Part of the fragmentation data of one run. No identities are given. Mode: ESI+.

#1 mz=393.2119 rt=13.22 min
60-100% | 376.256
25-60% | 297.169 / 219.138 / 201.125 / 191.140 / 95.047
5-25% | 377.264 / 298.179 / 255.158 / 251.156 / 237.145 / 175.147 / 173.132 / 141.051 / 133.101 / 119.083 / 83.052 / 67.054

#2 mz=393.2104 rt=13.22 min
60-100% | 376.255 / 191.142
25-60% | 297.169 / 219.137 / 201.127 / 175.150 / 133.100 / 119.083 / 95.050
5-25% | 377.260 / 298.176 / 255.154 / 251.166 / 233.155 / 220.140 / 192.143 / 173.130 / 83.046

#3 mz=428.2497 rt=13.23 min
60-100% | 297.172 / 201.127 / 191.142
25-60% | 375.219 / 315.192 / 237.151 / 219.136 / 175.147 / 119.089 / 113.097 / 95.049
5-25% | 333.203 / 269.193 / 247.133 / 231.140 / 133.101 / 123.115 / 95.089

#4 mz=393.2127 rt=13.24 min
60-100% | 376.260 / 297.171 / 219.137 / 201.125 / 191.142 / 95.049
25-60% | 377.266 / 255.156 / 175.147 / 133.101 / 119.083 / 83.047
5-25% | 315.193 / 251.163 / 209.146 / 113.096 / 95.081 / 67.055

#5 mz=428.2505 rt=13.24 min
60-100% | 297.173 / 201.125 / 113.095 / 95.048
25-60% | 375.218 / 333.207 / 315.193 / 237.146 / 219.135 / 191.143 / 95.085
5-25% | 298.170 / 269.185 / 255.161 / 241.194 / 203.144 / 175.147 / 133.103

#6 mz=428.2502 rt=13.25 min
60-100% | 297.175 / 201.124 / 95.049
25-60% | 375.213 / 315.194 / 237.148 / 219.138 / 191.141 / 175.145 / 113.097
5-25% | 333.202 / 316.204 / 287.196 / 269.191 / 255.158 / 133.103 / 119.085 / 95.085

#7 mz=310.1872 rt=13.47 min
60-100% | 233.156 / 215.141 / 81.070
25-60% | 187.147 / 177.092 / 173.130 / 173.095 / 159.079 / 145.102 / 135.116 / 133.100 / 131.086 / 119.086 / 109.102 / 107.085 / 105.070 / 95.085 / 79.054

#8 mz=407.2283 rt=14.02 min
60-100% | 109.063 / 95.086 / 81.070
25-60% | 303.229 / 201.163 / 161.132 / 159.113 / 147.116 / 137.095 / 135.116 / 133.100 / 123.079 / 121.101 / 109.098 / 107.085
5-25% | 123.116 / 105.069 / 93.069

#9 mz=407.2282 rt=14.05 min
60-100% | 81.069
25-60% | 303.231 / 161.132 / 147.115 / 137.095 / 135.116 / 133.101 / 121.101 / 109.101 / 109.064 / 107.085 / 95.085
5-25% | 201.163 / 179.142 / 175.148 / 123.116 / 105.069 / 93.071

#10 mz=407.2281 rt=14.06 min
60-100% | 109.065 / 95.085 / 81.070
25-60% | 303.230 / 161.132 / 137.095 / 135.116 / 133.100 / 123.116 / 121.100 / 109.100 / 107.085 / 105.069
5-25% | 201.163 / 159.117 / 147.115 / 119.085 / 93.070

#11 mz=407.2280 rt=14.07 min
60-100% | 95.085 / 81.069
25-60% | 303.230 / 161.131 / 147.116 / 137.095 / 135.116 / 133.101 / 121.100 / 109.100 / 109.064 / 107.084
5-25% | 201.164 / 159.115 / 145.101 / 123.116 / 119.085 / 105.070

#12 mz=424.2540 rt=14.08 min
60-100% | 303.232 / 109.066 / 81.070
25-60% | 285.222 / 267.215 / 201.164 / 179.141 / 161.132 / 159.117 / 147.115 / 137.096 / 135.113 / 133.099 / 123.116 / 121.102 / 109.100 / 107.084 / 95.085

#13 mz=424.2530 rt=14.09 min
60-100% | 303.230 / 81.069
25-60% | 304.237 / 285.221 / 267.211 / 201.163 / 179.142 / 175.146 / 173.133 / 161.130 / 147.112 / 137.095 / 135.115 / 133.102 / 121.100 / 109.064 / 107.085 / 95.084

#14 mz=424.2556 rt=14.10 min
60-100% | 303.231 / 81.070
25-60% | 285.222 / 267.206 / 179.140 / 175.146 / 173.131 / 161.132 / 137.095 / 135.115 / 133.102 / 123.079 / 121.099 / 109.099 / 109.065 / 107.084 / 95.085
5-25% | 147.117

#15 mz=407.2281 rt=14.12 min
60-100% | 95.086 / 81.069
25-60% | 303.231 / 201.162 / 161.132 / 147.116 / 137.095 / 135.116 / 133.099 / 123.116 / 121.100 / 109.100 / 109.064 / 107.085
5-25% | 149.131 / 119.085 / 105.070 / 93.070

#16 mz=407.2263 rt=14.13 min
60-100% | 109.064 / 95.085 / 81.069
25-60% | 303.231 / 201.162 / 161.132 / 159.117 / 147.116 / 145.101 / 137.095 / 135.116 / 133.100 / 123.116 / 121.100 / 109.100 / 107.085
5-25% | 119.085 / 93.069

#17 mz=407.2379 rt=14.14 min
60-100% | 95.085 / 81.069
25-60% | 303.229 / 175.148 / 161.132 / 147.117 / 137.096 / 135.116 / 133.101 / 121.100 / 109.101 / 109.064 / 107.085
5-25% | 201.162 / 173.131 / 123.115 / 119.084 / 93.070

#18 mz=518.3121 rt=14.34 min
60-100% | 184.072
25-60% | 518.314 / 104.107
5-25% | 185.077
0-5% | 501.313 / 222.153

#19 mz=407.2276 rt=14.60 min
60-100% | 95.084 / 81.069
25-60% | 303.227 / 267.208 / 187.148 / 159.116 / 147.116 / 145.101 / 137.095 / 135.116 / 133.099 / 123.117 / 121.101 / 109.100 / 109.063 / 107.083 / 105.069 / 93.069

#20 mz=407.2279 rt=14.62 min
60-100% | 135.116 / 109.065 / 107.085 / 95.085 / 81.069
25-60% | 303.231 / 285.224 / 267.207 / 201.165 / 147.118 / 145.104 / 137.094 / 133.102 / 123.116 / 121.100 / 119.085 / 109.100 / 93.069

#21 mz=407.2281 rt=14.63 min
60-100% | 107.085 / 95.085 / 81.069
25-60% | 303.231 / 173.129 / 161.131 / 149.130 / 147.115 / 145.100 / 135.115 / 133.100 / 123.115 / 121.102 / 109.100 / 109.065 / 105.069 / 93.069 / 83.084

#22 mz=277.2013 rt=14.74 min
60-100% | 93.069
25-60% | 135.118 / 121.100 / 107.086 / 95.086 / 81.068 / 79.054 / 67.054
5-25% | 149.131 / 119.082 / 109.099 / 105.070 / 95.048 / 91.055 / 83.081 / 80.056 / 77.038 / 69.070

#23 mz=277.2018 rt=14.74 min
60-100% | 93.071 / 79.053
25-60% | 135.119 / 121.101 / 107.085 / 91.055 / 81.068
5-25% | 149.131 / 133.102 / 120.095 / 119.089 / 109.105 / 105.069 / 95.084 / 83.082 / 77.037 / 69.070 / 67.052

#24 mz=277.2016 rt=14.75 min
60-100% | 93.070 / 79.054
25-60% | 135.117 / 121.101 / 107.085 / 81.068 / 67.053
5-25% | 149.134 / 133.099 / 122.107 / 108.090 / 105.068 / 105.045 / 95.086 / 91.051 / 83.083 / 77.036 / 69.069

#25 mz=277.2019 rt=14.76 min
60-100% | 93.069
25-60% | 135.115 / 121.101 / 107.085 / 79.054
5-25% | 149.133 / 119.084 / 109.098 / 108.090 / 105.070 / 95.087 / 94.071 / 91.054 / 83.084 / 81.069 / 77.039 / 69.069 / 67.054

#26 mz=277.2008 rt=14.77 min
60-100% | 93.069
25-60% | 121.101 / 107.083 / 91.053 / 79.053
5-25% | 149.128 / 135.114 / 109.101 / 105.071 / 95.084 / 94.074 / 81.071 / 80.059 / 77.039 / 69.068 / 67.053
0-5% | 147.120 / 133.102

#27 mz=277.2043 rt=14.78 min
60-100% | 93.071
25-60% | 121.101 / 107.086 / 91.054 / 81.070 / 79.053
5-25% | 147.110 / 135.116 / 133.102 / 119.082 / 109.101 / 105.069 / 95.085 / 83.086 / 80.058 / 77.037 / 69.073 / 67.053

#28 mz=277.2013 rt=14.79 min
60-100% | 93.069 / 79.054
25-60% | 121.100 / 107.085 / 95.085 / 81.069
5-25% | 161.128 / 147.114 / 135.119 / 122.110 / 119.084 / 95.044 / 94.072 / 91.054 / 83.085 / 77.037 / 69.069 / 67.054

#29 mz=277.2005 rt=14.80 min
60-100% | 93.069 / 79.054
25-60% | 121.100 / 107.087 / 95.085 / 81.069
5-25% | 135.117 / 133.100 / 123.110 / 119.085 / 109.095 / 105.070 / 91.057 / 83.092 / 80.056 / 77.039 / 69.068 / 67.052

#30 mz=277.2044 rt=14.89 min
60-100% | 93.069
25-60% | 107.085 / 79.054
5-25% | 149.136 / 145.106 / 135.122 / 133.100 / 121.102 / 109.100 / 105.069 / 95.083 / 91.054 / 81.068 / 69.069 / 67.053
0-5% | 131.083 / 119.088 / 65.043

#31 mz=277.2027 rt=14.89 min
60-100% | 93.070 / 79.054
25-60% | 135.114 / 107.085 / 81.068
5-25% | 149.138 / 133.099 / 121.100 / 119.090 / 109.103 / 105.066 / 95.084 / 94.075 / 91.055 / 83.084 / 80.058 / 77.038 / 67.053

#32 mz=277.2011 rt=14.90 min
60-100% | 93.070 / 79.053
25-60% | 121.101 / 107.086
5-25% | 147.113 / 135.119 / 133.103 / 109.100 / 105.067 / 105.045 / 95.087 / 94.076 / 91.054 / 83.084 / 81.069 / 77.038 / 69.069 / 67.053

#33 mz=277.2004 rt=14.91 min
60-100% | 93.069 / 79.053
25-60% | 135.114 / 107.084 / 81.070
5-25% | 161.131 / 133.102 / 122.102 / 121.100 / 109.100 / 105.068 / 95.083 / 94.073 / 91.054 / 83.082 / 77.038 / 69.069 / 67.054

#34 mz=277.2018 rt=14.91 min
60-100% | 93.069 / 79.054
25-60% | 135.116 / 107.085
5-25% | 149.130 / 133.101 / 122.104 / 121.098 / 119.080 / 109.102 / 105.070 / 95.086 / 94.072 / 91.054 / 83.091 / 81.070 / 77.043 / 67.054

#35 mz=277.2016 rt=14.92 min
60-100% | 93.069
25-60% | 121.099 / 107.087 / 79.053
5-25% | 149.131 / 135.117 / 133.099 / 119.089 / 109.103 / 105.070 / 95.086 / 94.071 / 91.054 / 81.069 / 80.058 / 77.038 / 69.072 / 67.052

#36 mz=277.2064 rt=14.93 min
60-100% | 93.070 / 79.054
25-60% | 107.085 / 91.054 / 81.070
5-25% | 135.117 / 133.100 / 121.101 / 119.086 / 109.103 / 105.070 / 95.085 / 80.057 / 77.038 / 69.069 / 67.053
0-5% | 131.098 / 94.072

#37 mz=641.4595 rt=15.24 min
60-100% | 303.229 / 257.226
5-25% | 304.234 / 285.221 / 258.227 / 247.166 / 201.163 / 147.115 / 121.102 / 81.069
0-5% | 286.222 / 275.236 / 161.131 / 159.112 / 149.132 / 109.101 / 107.080 / 95.085

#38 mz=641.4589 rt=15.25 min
60-100% | 303.229
25-60% | 257.226
5-25% | 304.234 / 285.220 / 258.229 / 247.167 / 161.132 / 147.115 / 121.100
0-5% | 275.236 / 233.153 / 201.162 / 159.117 / 153.088 / 149.132 / 123.116 / 107.084 / 81.069

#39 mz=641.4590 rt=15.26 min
60-100% | 303.230
25-60% | 257.225
5-25% | 304.233 / 285.221 / 258.230 / 247.168 / 161.131 / 147.115
0-5% | 275.235 / 201.163 / 159.115 / 149.130 / 123.115 / 121.100 / 109.102 / 107.085 / 95.086 / 81.070

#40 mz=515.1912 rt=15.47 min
60-100% | 283.058
5-25% | 305.218 / 285.071 / 284.059 / 255.050

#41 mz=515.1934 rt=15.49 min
60-100% | 283.055
5-25% | 285.073 / 284.064 / 245.151 / 155.129 / 139.112 / 134.100 / 133.112 / 107.083 / 93.058

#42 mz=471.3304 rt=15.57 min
60-100% | 235.169
25-60% | 436.335 / 435.319 / 407.331 / 178.175

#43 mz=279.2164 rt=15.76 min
60-100% | 95.085 / 81.069 / 67.054
5-25% | 173.130 / 159.112 / 136.123 / 135.123 / 131.085 / 123.115 / 121.098 / 109.101 / 96.086 / 93.066 / 82.071 / 79.056 / 77.033 / 69.068 / 68.057

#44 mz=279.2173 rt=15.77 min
60-100% | 95.085 / 81.069 / 67.054
25-60% | 109.100
5-25% | 159.125 / 153.088 / 135.124 / 123.114 / 121.103 / 119.086 / 107.086 / 96.092 / 93.069 / 83.082 / 79.054 / 71.047 / 69.071 / 68.061

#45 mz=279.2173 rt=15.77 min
60-100% | 95.086 / 81.069 / 67.053
5-25% | 149.093 / 133.102 / 131.089 / 123.112 / 121.101 / 109.101 / 108.094 / 107.083 / 105.069 / 96.087 / 93.070 / 82.072 / 79.054 / 68.056 / 65.041

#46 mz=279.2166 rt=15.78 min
60-100% | 95.084 / 81.069 / 67.054
5-25% | 173.129 / 123.115 / 121.104 / 109.102 / 107.084 / 96.086 / 93.070 / 91.057 / 82.075 / 79.052 / 69.071 / 68.059
0-5% | 135.117 / 97.066 / 65.034

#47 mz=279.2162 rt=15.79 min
60-100% | 95.085 / 81.069 / 67.054
25-60% | 109.100
5-25% | 173.136 / 159.114 / 149.129 / 147.113 / 121.100 / 110.106 / 107.084 / 97.099 / 96.090 / 93.070 / 83.086 / 79.055 / 69.069 / 68.057

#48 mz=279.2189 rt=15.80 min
60-100% | 95.086 / 81.069 / 67.053
25-60% | 109.100
5-25% | 219.213 / 135.120 / 133.102 / 131.083 / 123.118 / 107.086 / 105.066 / 94.073 / 93.073 / 83.084 / 82.072 / 79.052 / 69.070 / 66.052

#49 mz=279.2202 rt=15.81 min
60-100% | 95.085 / 81.069 / 67.053
25-60% | 109.101
5-25% | 173.132 / 163.154 / 149.133 / 137.132 / 123.112 / 121.099 / 107.083 / 97.064 / 96.095 / 93.070 / 91.054 / 83.085 / 79.051 / 65.036

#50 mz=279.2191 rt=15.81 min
60-100% | 95.085 / 81.069 / 67.053
5-25% | 209.166 / 145.099 / 135.114 / 131.088 / 123.113 / 109.100 / 107.085 / 96.088 / 93.068 / 83.085 / 83.051 / 82.072 / 79.054 / 69.070 / 65.037

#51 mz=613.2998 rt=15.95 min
60-100% | 163.038 / 131.048
25-60% | 311.092 / 285.218
5-25% | 293.078 / 286.218 / 267.207 / 258.225 / 257.229 / 202.163 / 201.163 / 175.143 / 173.130 / 149.131 / 145.111 / 135.041 / 132.049 / 103.052

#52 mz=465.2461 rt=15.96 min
60-100% | 163.037
5-25% | 217.122 / 201.168 / 185.086 / 169.098 / 165.050 / 164.040 / 159.078 / 145.057 / 135.041 / 133.093 / 131.048 / 109.098 / 107.046 / 69.073

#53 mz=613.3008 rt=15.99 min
60-100% | 131.048
25-60% | 311.088 / 285.219 / 257.223 / 163.038
5-25% | 312.085 / 303.210 / 293.076 / 267.209 / 258.274 / 258.222 / 243.198 / 229.192 / 229.155 / 201.159 / 147.118 / 135.044 / 132.052

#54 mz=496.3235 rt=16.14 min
60-100% | 184.072
25-60% | 104.105
5-25% | 489.573 / 479.364 / 478.329 / 283.085 / 261.099 / 255.220

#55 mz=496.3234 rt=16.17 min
60-100% | 184.072 / 104.106
5-25% | 478.323 / 185.087
0-5% | 313.273

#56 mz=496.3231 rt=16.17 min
60-100% | 184.073 / 104.107
5-25% | 479.333 / 478.322 / 419.245 / 313.268 / 215.172 / 185.070 / 105.111 / 86.099 / 71.069

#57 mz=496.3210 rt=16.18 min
60-100% | 184.073 / 104.106
5-25% | 478.326 / 433.400 / 313.270 / 233.158 / 203.196 / 185.073 / 178.124 / 105.107

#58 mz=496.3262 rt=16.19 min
60-100% | 184.073 / 104.107
25-60% | 496.323
5-25% | 478.325 / 313.331 / 185.082 / 105.106 / 86.092

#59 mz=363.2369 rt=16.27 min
60-100% | 81.068
25-60% | 133.099 / 121.100 / 109.065 / 107.084 / 95.086
5-25% | 201.161 / 161.129 / 147.115 / 145.100 / 137.097 / 135.117 / 123.115 / 119.085 / 109.101 / 105.068 / 93.071 / 69.070

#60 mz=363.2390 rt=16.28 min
60-100% | 95.085 / 81.069
25-60% | 137.096 / 133.099 / 123.116 / 121.099 / 109.099 / 109.064 / 107.086
5-25% | 201.162 / 173.130 / 161.130 / 147.114 / 135.117 / 119.085 / 105.068 / 93.070 / 69.069

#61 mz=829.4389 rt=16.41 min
60-100% | 303.231
5-25% | 666.435 / 516.317 / 509.244 / 491.232 / 319.229 / 305.240 / 304.237 / 301.213 / 285.223 / 267.218 / 255.145 / 227.188 / 202.160 / 147.113 / 81.069

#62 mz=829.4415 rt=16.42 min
60-100% | 303.229
5-25% | 491.248 / 304.231 / 301.257 / 301.210 / 285.230 / 267.212 / 125.099
0-5% | 811.544 / 405.221 / 305.238 / 227.176 / 161.143 / 137.091 / 127.104 / 123.108 / 107.087 / 81.071

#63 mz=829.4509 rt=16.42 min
60-100% | 303.229
25-60% | 304.235
5-25% | 491.236 / 405.244 / 301.215 / 285.221 / 283.201 / 268.212 / 267.203 / 257.226 / 135.112
0-5% | 509.242 / 498.894 / 305.237 / 161.143 / 145.102 / 95.089 / 81.070

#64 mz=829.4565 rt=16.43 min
60-100% | 303.230
5-25% | 405.231 / 304.238 / 301.216 / 286.222 / 285.220 / 267.208
0-5% | 492.233 / 491.223 / 319.220 / 227.198 / 163.080 / 145.119 / 135.114 / 125.111 / 123.157 / 121.108 / 107.088

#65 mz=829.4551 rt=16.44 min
60-100% | 303.232
5-25% | 491.215 / 304.234 / 301.209 / 285.217 / 267.217 / 179.139
0-5% | 509.255 / 491.320 / 405.232 / 305.227 / 267.267 / 227.178 / 173.137 / 161.129 / 151.119 / 107.081 / 105.066

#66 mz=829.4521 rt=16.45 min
60-100% | 303.230
5-25% | 491.233 / 304.232 / 301.208 / 285.225
0-5% | 407.247 / 406.227 / 405.230 / 319.219 / 287.220 / 267.211 / 257.222 / 229.146 / 179.139 / 177.161 / 135.113 / 133.097 / 95.084

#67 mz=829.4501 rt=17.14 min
60-100% | 303.230 / 301.216
5-25% | 725.452 / 715.916 / 491.222 / 405.219 / 387.219 / 304.232 / 302.218 / 286.220 / 285.221 / 283.202 / 267.220
0-5% | 811.454 / 726.460 / 407.237 / 387.296 / 95.044

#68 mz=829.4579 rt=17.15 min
60-100% | 303.229 / 301.214
25-60% | 304.232
5-25% | 726.581 / 491.223 / 405.231 / 319.224 / 302.215 / 285.221 / 283.206 / 275.258 / 273.228 / 267.211 / 227.174 / 179.147 / 149.094
0-5% | 725.485 / 81.070

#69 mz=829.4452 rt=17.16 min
60-100% | 303.229 / 301.214
5-25% | 726.491 / 491.216 / 407.268 / 407.229 / 406.223 / 405.235 / 387.213 / 319.232 / 304.229 / 302.221 / 285.222 / 283.205 / 267.217 / 227.184 / 179.144
0-5% | 726.421

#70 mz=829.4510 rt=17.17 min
60-100% | 303.232 / 301.213
5-25% | 491.243 / 407.251 / 405.217 / 388.211 / 387.216 / 319.214 / 304.235 / 302.212 / 285.218 / 283.203 / 163.148
0-5% | 406.226 / 305.259 / 284.204 / 275.261 / 123.114

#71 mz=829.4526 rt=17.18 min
60-100% | 303.229 / 301.213
5-25% | 491.232 / 407.232 / 405.223 / 387.222 / 319.225 / 304.235 / 302.218 / 285.224 / 283.204 / 275.233 / 267.208
0-5% | 707.434 / 284.201 / 255.210 / 151.108 / 125.981

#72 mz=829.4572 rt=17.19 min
60-100% | 303.231 / 301.214
5-25% | 491.226 / 407.246 / 405.220 / 387.218 / 319.229 / 304.232 / 302.227 / 285.223 / 283.202 / 273.267 / 267.213
0-5% | 265.189 / 259.204 / 257.215 / 177.125 / 121.101

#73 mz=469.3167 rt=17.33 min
60-100% | 423.326 / 235.172 / 233.160
25-60% | 451.387 / 451.304 / 424.327 / 317.199 / 217.205 / 217.163 / 203.171 / 199.175 / 189.166

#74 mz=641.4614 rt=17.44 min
60-100% | 303.232 / 257.225
25-60% | 285.222 / 247.168 / 179.105
5-25% | 304.233 / 258.230 / 233.157 / 219.135 / 207.140 / 201.162 / 193.121 / 191.106 / 165.089 / 137.133 / 123.115 / 111.115 / 109.100

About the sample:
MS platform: micrOTOF-Q II
This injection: run type: pooled QC
Data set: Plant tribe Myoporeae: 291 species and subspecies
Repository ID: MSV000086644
